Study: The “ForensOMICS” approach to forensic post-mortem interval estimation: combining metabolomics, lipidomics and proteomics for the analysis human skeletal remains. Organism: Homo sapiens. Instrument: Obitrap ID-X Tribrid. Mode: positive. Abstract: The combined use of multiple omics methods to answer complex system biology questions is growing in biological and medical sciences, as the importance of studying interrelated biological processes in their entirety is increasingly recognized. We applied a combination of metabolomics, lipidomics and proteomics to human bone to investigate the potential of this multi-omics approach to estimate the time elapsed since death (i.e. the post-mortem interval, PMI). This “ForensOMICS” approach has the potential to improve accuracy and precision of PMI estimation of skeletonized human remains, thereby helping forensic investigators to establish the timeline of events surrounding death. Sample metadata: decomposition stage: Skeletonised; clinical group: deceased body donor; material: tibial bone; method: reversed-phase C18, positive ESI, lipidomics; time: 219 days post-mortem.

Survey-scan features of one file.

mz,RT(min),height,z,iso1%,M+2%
949.7242,5.63,5.4e5,-,-,-
1081.8025,5.63,5.1e5,1,35,-
1169.8556,5.63,4.8e5,-,-,-
1140.8216,5.63,4.5e5,-,-,-
480.3912,5.63,4.4e5,-,-,-
1184.8469,5.63,4.1e5,1,63,-
492.3654,5.63,4.0e5,-,-,-
1053.7736,5.63,4.0e5,-,-,-
946.1545,5.63,3.5e5,-,-,-
1033.6767,5.63,3.4e5,-,-,-
554.4274,5.63,3.2e5,1,32,-
968.1685,5.63,3.1e5,-,-,-
642.5166,5.63,3.0e5,-,-,-
921.6933,5.63,2.8e5,-,-,-
673.5308,5.63,2.8e5,-,-,-
695.5123,5.63,2.2e5,-,-,-
630.5118,5.63,2.0e5,-,-,-
784.0662,5.63,2.0e5,-,-,-
510.3674,5.63,2.0e5,-,-,-
603.5838,5.63,1.9e5,-,-,-
1078.7345,5.63,1.9e5,-,-,-
395.3578,5.64,2.5e5,-,-,-
583.7463,5.64,2.5e5,-,-,-
739.5381,5.64,2.4e5,-,-,-
524.5205,5.64,2.2e5,-,-,-
524.4696,5.64,2.1e5,-,-,-
695.4828,5.64,1.9e5,-,-,-
383.3328,5.65,7.8e5,1,27,-
531.4095,5.68,4.4e5,-,-,-
576.4669,5.68,3.5e5,-,-,-
506.4582,5.68,3.1e5,-,-,-
1124.8249,5.73,1.0e6,-,-,-
1036.7740,5.73,9.1e5,-,-,-
645.4997,5.73,9.1e5,-,-,-
1008.7422,5.73,7.6e5,1,39,-
920.6897,5.73,7.3e5,-,-,-
1096.7950,5.73,6.8e5,1,47,-
1052.7687,5.73,6.7e5,-,-,-
554.4642,5.73,6.6e5,1,42,-
1140.8217,5.73,6.3e5,-,-,-
